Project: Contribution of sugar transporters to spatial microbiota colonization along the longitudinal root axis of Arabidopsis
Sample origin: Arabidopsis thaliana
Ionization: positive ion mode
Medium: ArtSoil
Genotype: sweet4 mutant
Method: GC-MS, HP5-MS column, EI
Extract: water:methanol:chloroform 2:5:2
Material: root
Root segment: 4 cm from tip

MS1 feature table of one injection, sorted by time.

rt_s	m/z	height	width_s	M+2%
1272	71.1	8.1e3	3	-
1272	97.1	7.9e3	3	-
1272	169.1	4.4e3	3	-
1272	172.1	4.2e3	2	-
1272	229.1	4.2e3	2	-
1272	91.0	3.9e3	4	-
1272	67.0	3.7e3	5	-
1272	72.0	2.9e3	7	-
1272	325.2	2.8e3	3	-
1272	497.4	2.3e3	2	13
1272	167.0	1.7e3	3	-
1272	215.1	2.5e3	3	-
1272	210.1	2.3e3	4	-
1272	125.1	2.6e3	3	-
1272	99.0	3.7e3	3	-
1272	155.1	2.0e3	3	-
1272	132.0	5.2e3	3	-
1272	137.1	2.1e3	3	-
1273	185.1	8.0e3	2	16
1273	268.2	5.1e3	3	-
1273	324.3	3.3e3	1	-
1273	414.3	2.5e3	2	16
1273	395.4	2.3e3	2	-
1273	156.0	4.4e3	3	-
1273	151.0	1.8e3	4	-
1274	146.0	1.8e3	1	-
1280	332.1	1.9e3	3	-
1281	324.1	1.8e3	1	-
1284	204.1	9.5e3	3	-
1284	239.0	4.4e3	1	-
1285	257.1	2.4e3	2	-
1288	399.0	3.6e3	2	-
1288	219.1	2.7e3	3	-
1288	402.9	2.5e3	2	-
1288	280.0	2.1e3	2	-
1288	459.0	1.8e3	2	-
1288	400.0	1.7e3	2	-
1288	369.1	1.3e4	2	30
1288	267.0	1.2e4	2	-
1288	327.0	9.0e3	2	26
1288	415.0	8.4e3	2	-
1288	401.0	7.9e3	2	-
1288	205.0	5.8e3	2	-
1288	325.0	5.7e3	2	-
1288	279.1	5.0e3	2	-
1288	145.0	3.9e3	2	-
1288	339.0	3.7e3	2	-
1288	403.0	2.7e3	3	-
1288	359.0	2.3e3	2	-
1288	325.9	2.2e3	2	-
1288	577.2	2.1e3	2	-
1288	353.1	1.9e3	2	-
1288	505.2	9.1e3	2	14
1288	265.0	6.3e3	2	-
1288	489.1	2.6e3	2	28
1288	475.0	2.6e3	2	-
1288	417.0	2.6e3	2	16
1288	461.0	2.6e3	2	-
1288	206.1	2.4e3	2	-
1288	413.0	2.2e3	2	-
1288	340.0	1.8e3	2	-
1288	250.9	1.7e3	3	-
1296	137.0	2.1e3	3	-
1296	357.1	2.1e3	2	-
1297	239.0	2.5e3	2	-
1297	257.0	1.8e3	2	-
1297	361.1	2.6e3	4	-
1297	197.1	1.1e4	2	23
1297	135.0	9.6e3	2	-
1297	189.0	2.8e3	3	-
1297	145.0	2.2e3	3	-
1297	136.0	1.9e3	2	-
1297	103.0	1.0e4	3	-
1297	205.1	9.1e3	3	-
1297	289.1	8.5e3	2	26
1297	305.1	8.0e3	2	-
1297	319.1	6.4e3	2	-
1297	230.1	5.0e3	2	-
1297	219.1	4.9e3	2	-
1297	259.1	4.6e3	2	-
1297	206.1	3.8e3	3	-
1297	169.0	3.7e3	2	-
1297	231.1	3.7e3	2	-
1297	157.0	2.8e3	3	-
1297	143.0	2.8e3	3	-
1297	271.0	2.4e3	2	-
1297	203.1	2.4e3	3	-
1297	171.0	2.3e3	2	-
1297	216.1	2.2e3	2	-
1297	246.0	2.1e3	2	-
1297	345.1	1.9e3	3	-
1297	541.2	1.7e3	2	-
1297	218.1	1.3e4	2	-
1297	318.1	9.9e3	2	-
1297	433.2	8.2e3	2	30
1297	343.1	4.3e3	2	-
1297	293.1	4.2e3	2	25
1297	233.1	3.8e3	2	23
1297	243.1	2.9e3	2	-
1297	306.1	2.8e3	2	-
1297	273.0	2.7e3	2	-
1297	320.1	2.4e3	2	-
1297	232.0	2.1e3	3	-
1297	155.0	1.9e3	3	-
1297	344.1	1.7e3	2	-
1298	190.0	1.7e3	2	-
1310	295.1	2.0e3	1	-
1310	221.0	3.7e3	3	-
1316	201.0	2.3e3	3	-
1316	310.1	3.2e3	1	-
1316	89.0	3.0e3	3	-
1316	116.0	2.8e3	5	-
1316	346.0	2.1e3	31	-
1317	117.0	9.0e3	4	-
1317	331.1	8.5e3	2	24
1317	309.1	8.3e3	2	-
1317	245.1	6.0e3	2	-
1317	189.0	6.0e3	2	-
1317	231.1	5.6e3	2	-
1317	229.1	5.4e3	2	-
1317	157.0	4.9e3	2	-
1317	130.0	4.8e3	2	-
1317	293.1	4.5e3	2	-
1317	235.1	4.4e3	2	-
1317	294.1	4.3e3	2	-
1317	155.0	4.3e3	2	-
1317	101.0	3.5e3	6	-
1317	257.1	2.9e3	2	-
1317	247.1	2.4e3	1	-
1317	237.0	2.3e3	2	-
1317	145.0	2.2e3	6	-
1317	156.0	2.2e3	13	-
1317	259.1	2.2e3	2	-
1317	234.0	2.0e3	2	-
1317	251.0	1.9e3	3	-
1317	141.0	1.8e3	3	-
1317	311.0	1.8e3	1	-
1317	159.0	1.7e3	3	-
1317	450.2	1.3e4	2	26
1317	319.2	7.8e3	2	19
1317	232.1	5.5e3	2	-
1317	203.0	4.3e3	2	-
1317	143.0	4.0e3	2	-
1317	236.1	3.3e3	2	-
1317	161.0	3.0e3	4	-
1317	252.1	2.6e3	2	-
1317	233.1	2.6e3	2	-
1317	241.0	2.6e3	2	-
1317	295.1	2.3e3	2	-
1317	246.1	1.8e3	2	-
1317	139.0	1.7e3	2	-
1317	181.0	1.7e3	3	-
1319	305.1	8.4e3	2	-
1319	319.1	7.0e3	2	-
1319	306.1	3.7e3	2	-
1319	320.1	2.8e3	2	-
1319	291.1	2.7e3	2	-
1319	345.1	2.0e3	3	-
1319	344.1	2.0e3	2	-
1319	523.3	1.9e3	2	-
1319	230.1	1.0e4	2	-
1319	318.1	8.1e3	2	-
1319	433.2	8.0e3	2	-
1319	265.0	6.1e3	2	-
1319	293.1	5.9e3	2	-
1319	434.2	4.0e3	2	-
1319	231.1	3.9e3	2	-
1319	435.2	2.8e3	2	13
1319	190.1	2.3e3	2	-
1319	266.0	2.1e3	3	-
1319	307.0	1.8e3	2	-
1319	317.1	1.8e3	2	-
1322	405.1	2.0e3	13	-
1329	354.2	7.2e3	2	-
1329	205.0	5.3e3	3	-
1329	325.0	4.6e3	2	-
1329	266.0	2.3e3	2	-
1329	280.1	2.0e3	4	-
1329	296.1	8.9e3	2	-
1329	327.0	8.2e3	3	-
1329	415.0	7.2e3	2	-
1329	401.0	6.9e3	2	-
1329	279.1	4.5e3	2	-
1329	206.0	2.8e3	4	-
1329	460.9	2.4e3	2	27
1329	433.1	2.2e3	2	-
1329	577.2	1.7e3	2	-
1329	503.1	1.5e4	2	-
1329	369.1	1.2e4	2	-
1329	267.0	1.2e4	2	-
1329	505.1	6.6e3	2	15
1329	265.0	6.5e3	2	-
1329	297.1	5.1e3	2	-
1329	370.1	4.8e3	2	-
1329	339.0	4.2e3	2	-
1329	371.1	3.4e3	2	-
1329	145.0	3.1e3	3	-
1329	219.0	2.9e3	4	-
1329	399.0	2.5e3	2	-
1329	417.0	2.3e3	2	-
